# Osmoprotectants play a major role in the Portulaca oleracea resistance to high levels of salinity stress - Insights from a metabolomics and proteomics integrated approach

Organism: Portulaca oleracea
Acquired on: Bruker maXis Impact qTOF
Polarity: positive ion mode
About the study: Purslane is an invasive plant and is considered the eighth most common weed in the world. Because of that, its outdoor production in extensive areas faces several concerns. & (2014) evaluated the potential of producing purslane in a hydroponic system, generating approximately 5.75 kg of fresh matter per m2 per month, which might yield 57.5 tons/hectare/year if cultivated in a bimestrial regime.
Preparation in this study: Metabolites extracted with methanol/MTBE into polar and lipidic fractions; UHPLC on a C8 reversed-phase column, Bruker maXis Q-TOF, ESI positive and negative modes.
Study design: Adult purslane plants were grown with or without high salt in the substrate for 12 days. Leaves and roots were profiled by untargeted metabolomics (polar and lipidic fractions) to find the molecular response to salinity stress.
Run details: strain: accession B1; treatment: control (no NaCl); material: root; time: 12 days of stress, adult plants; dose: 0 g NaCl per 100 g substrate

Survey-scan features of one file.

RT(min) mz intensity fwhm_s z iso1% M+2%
17.62 438.4 8.6e2 5 - - -
17.63 855.7 2.3e3 2 - - -
17.63 825.8 1.8e3 25 - - -
17.63 926.8 1.4e3 8 1 87 -
17.63 301.1 1.1e3 8 - - -
17.63 810.1 8.3e2 10 - - -
17.64 362.9 1.3e3 4 - - -
17.64 810.7 1.1e3 11 - - -
17.65 855.7 2.4e3 11 1 61 -
17.65 409.4 9.4e2 8 - - -
17.65 836.3 8.2e2 11 - - -
17.66 327.2 1.1e3 14 - - -
17.67 306.1 2.0e3 30 - - -
17.67 852.8 1.6e3 17 - - -
17.67 550.6 1.0e3 3 - - -
17.67 430.9 8.5e2 13 - - -
17.68 388.2 8.7e2 4 - - -
17.69 816.9 1.2e3 11 - - -
17.69 826.8 9.1e2 2 - - -
17.69 397.3 8.8e2 7 - - -
17.71 362.9 1.1e3 8 - - -
17.71 681.5 9.4e2 7 - - -
17.71 913.7 8.6e2 4 - - -
17.73 722.5 8.6e2 13 - - -
17.73 482.4 8.2e2 17 - - -
17.73 473.8 8.2e2 15 - - -
17.74 856.7 8.4e2 3 - - -
17.75 1222.0 1.5e3 49 - - -
17.75 811.8 1.1e3 12 - - -
17.75 531.9 8.6e2 25 - - -
17.76 433.3 1.1e3 33 - - -
17.76 758.5 1.1e3 5 - - -
17.76 301.1 9.7e2 4 - - -
17.77 902.8 2.1e3 4 - - -
17.77 914.8 1.1e3 13 - - -
17.77 778.6 9.9e2 5 - - -
17.77 824.8 1.7e3 23 - - -
17.77 397.4 1.4e3 7 - - -
17.78 513.8 9.7e2 11 - - -
17.79 327.2 1.6e3 7 - - -
